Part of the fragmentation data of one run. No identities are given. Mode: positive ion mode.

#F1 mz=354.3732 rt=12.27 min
m/e: 354.3744, 284.2960, 184.0699, 186.1829, 330.2215, 221.8874, 231.1419, 192.2195, 219.1789, 267.0683, 88.1084, 177.1085, 166.1374, 233.0399, 264.2815, 153.1386, 284.2395, 197.1520, 263.2390, 159.1588, 129.9898, 285.2952, 319.2597, 312.1888, 350.2208
Abund: 100, 12, 4, 3, 3, 3, 2, 2, 2, 2, 2, 2, 2, 2, 2, 2, 2, 2, 2, 2, 1, 1, 1, 1, 1

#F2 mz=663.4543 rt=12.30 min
m/e: 495.2658, 663.4491, 439.2006, 607.3977, 383.1384, 327.0746, 496.2680, 551.3259, 608.3943, 429.0951, 552.3329, 251.0446, 440.2010, 384.1475, 184.0769, 359.0329, 328.0812, 329.0874, 149.0426, 495.2108, 341.0144, 147.1202, 520.5133, 326.9738, 225.0466, 497.2785, 609.4127, 355.0704, 239.0764, 339.3158, 379.1833, 221.0859, 659.5285, 661.5168, 117.9605, 283.2749
Abund: 100, 90, 70, 47, 38, 37, 30, 27, 21, 18, 16, 15, 13, 11, 9, 8, 8, 7, 7, 7, 6, 6, 5, 5, 5, 4, 4, 4, 4, 4, 4, 4, 4, 4, 3, 3

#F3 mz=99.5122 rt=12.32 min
m/e: 97.0114, 98.0078, 88.0029, 78.9999, 84.9458, 94.9442
Abund: 100, 44, 28, 24, 14, 11

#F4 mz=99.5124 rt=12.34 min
m/e: 97.0109, 88.0019, 89.0054, 78.9988, 84.9445
Abund: 100, 58, 27, 21, 9

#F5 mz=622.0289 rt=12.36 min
m/e: 622.0282, 619.4882, 339.2503, 540.0048, 620.4844, 329.9588, 331.9498, 245.9330, 393.9778, 619.4119, 225.9261, 477.9949, 395.9616, 287.9478, 184.0770, 289.9402, 540.9963, 290.9221, 247.9337, 559.0215, 267.9409, 620.4469, 221.0807, 415.9753, 250.9128, 251.2118, 539.9266, 228.9229, 282.0697, 248.9116, 110.1018, 248.9556, 98.9823, 458.9850, 163.0191, 166.9573
Abund: 100, 30, 9, 7, 6, 4, 4, 4, 4, 4, 4, 3, 3, 3, 3, 3, 3, 2, 2, 2, 2, 2, 2, 2, 2, 2, 2, 2, 2, 2, 2, 2, 1, 1, 1, 1

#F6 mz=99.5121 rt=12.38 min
m/e: 97.0098, 88.0037, 76.9329
Abund: 100, 54, 10

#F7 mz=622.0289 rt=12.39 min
m/e: 622.0305, 619.4914, 620.4977, 339.2488, 540.0102, 227.9276, 618.4866, 352.9395, 340.2527, 287.9484, 289.9427, 290.9268, 184.0759, 558.0266, 254.9314, 415.9660, 329.9575, 331.9520, 247.9294, 224.9651, 455.9828, 351.9689, 475.9911, 413.9751, 457.9846, 373.9600, 170.9686, 195.1147, 232.9283, 245.9356, 500.4683, 393.9680, 494.0037, 305.2193, 414.9982, 466.3513
Abund: 100, 55, 19, 13, 8, 7, 7, 5, 5, 4, 4, 4, 3, 3, 3, 3, 3, 3, 3, 3, 3, 3, 2, 2, 2, 2, 2, 2, 2, 2, 2, 2, 2, 2, 2, 2

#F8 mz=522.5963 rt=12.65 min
m/e: 522.5997, 184.0719, 298.3575, 299.0641, 270.3197, 185.0756, 520.3477, 223.1228, 104.1114, 175.0936, 113.9949, 166.0410, 433.7374, 486.4452, 520.4890, 203.1022, 296.3667, 484.2725, 335.1822, 409.2120, 167.1412, 196.9770, 211.0218, 151.1432, 187.1787, 207.1753, 268.2967, 520.5832, 97.0667, 179.1027, 468.4306, 479.3007, 123.0829, 153.0503, 236.0716, 298.2322
Abund: 100, 11, 8, 5, 5, 4, 4, 3, 3, 3, 2, 2, 2, 2, 2, 2, 2, 2, 2, 2, 2, 2, 2, 2, 2, 2, 2, 2, 2, 2, 2, 2, 2, 2, 2, 2

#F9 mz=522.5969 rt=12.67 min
m/e: 522.5973, 184.0762, 520.3436, 298.3402, 270.3192, 104.1109, 315.1402, 521.0011, 111.1146, 519.4568, 305.2253, 183.0660, 520.5690, 410.0436, 185.0796, 465.2261, 83.0868, 86.0972, 177.1295, 393.1808, 181.0811, 81.8686, 125.0585, 206.0897, 520.3894, 219.0096, 309.8914, 372.3467, 503.3345, 269.0630, 396.2046, 253.0438, 124.9999, 308.1636, 519.9943, 239.1475
Abund: 100, 13, 6, 4, 4, 3, 3, 2, 2, 2, 2, 2, 2, 2, 2, 2, 2, 2, 2, 2, 2, 2, 2, 2, 1, 1, 1, 1, 1, 1, 1, 1, 1, 1, 1, 1

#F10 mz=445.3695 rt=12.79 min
m/e: 445.3725, 307.3027, 165.0919, 193.0860, 221.1174, 83.0880, 150.1342, 427.3683, 181.0155, 109.1029, 107.0842, 217.1251, 247.0667, 417.3821, 149.1322, 309.3093, 403.3549, 139.0763, 163.0137, 223.0842, 227.0468, 191.1831, 263.2797, 289.2892, 179.0666, 206.9799, 324.9860, 361.2800, 81.0644, 389.2762, 237.2130, 279.0733, 263.2039, 398.6667, 165.0567, 111.0815
Abund: 100, 36, 32, 26, 23, 21, 21, 21, 20, 17, 17, 17, 17, 17, 16, 15, 14, 14, 14, 14, 14, 13, 13, 13, 12, 12, 12, 12, 12, 12, 12, 12, 12, 12, 11, 11

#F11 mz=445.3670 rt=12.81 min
m/e: 445.3721, 139.0743, 289.2873, 427.3591, 137.0618, 135.1143, 165.0890, 233.2288, 161.1271, 417.3779, 163.0757, 359.0326, 399.3687, 443.2293, 307.2986, 153.1324, 219.1428, 151.0762, 182.9709, 416.3622, 277.2267, 121.0648, 171.0417, 181.1098, 204.0577, 317.2426, 404.7959, 233.1424, 403.3687, 85.1001, 97.0639, 149.0415, 400.3612, 101.0723, 180.0790, 237.0487
Abund: 100, 97, 71, 51, 43, 39, 35, 33, 27, 26, 25, 25, 25, 25, 24, 24, 23, 22, 22, 22, 22, 20, 20, 19, 19, 19, 19, 19, 19, 18, 18, 18, 18, 17, 17, 17

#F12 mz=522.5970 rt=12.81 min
m/e: 522.5964, 184.0717, 299.3568, 270.3174, 298.3510, 520.3495, 122.1035, 507.6891, 213.1519, 149.0467, 123.0412, 275.1614, 111.0696, 125.0000, 300.3633, 256.2552, 79.0550, 367.3593, 160.9665, 131.0720, 147.0775, 180.0491, 185.0707, 278.0307, 351.1443, 407.4360, 491.3415, 520.2927, 240.7499, 257.2619, 299.0624, 520.4161, 249.1576, 269.3032, 478.3318, 490.4305
Abund: 100, 15, 5, 4, 3, 3, 2, 2, 2, 2, 2, 2, 2, 2, 2, 2, 2, 2, 2, 2, 2, 2, 2, 2, 2, 2, 2, 2, 2, 2, 2, 2, 2, 2, 2, 2

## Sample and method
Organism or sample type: Homo sapiens
MS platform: maXis 4G
Preparation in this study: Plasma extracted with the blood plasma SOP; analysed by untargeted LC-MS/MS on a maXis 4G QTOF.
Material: blood plasma
Clinical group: healthy
Dataset: Nobel twin study blood plasma
Accession: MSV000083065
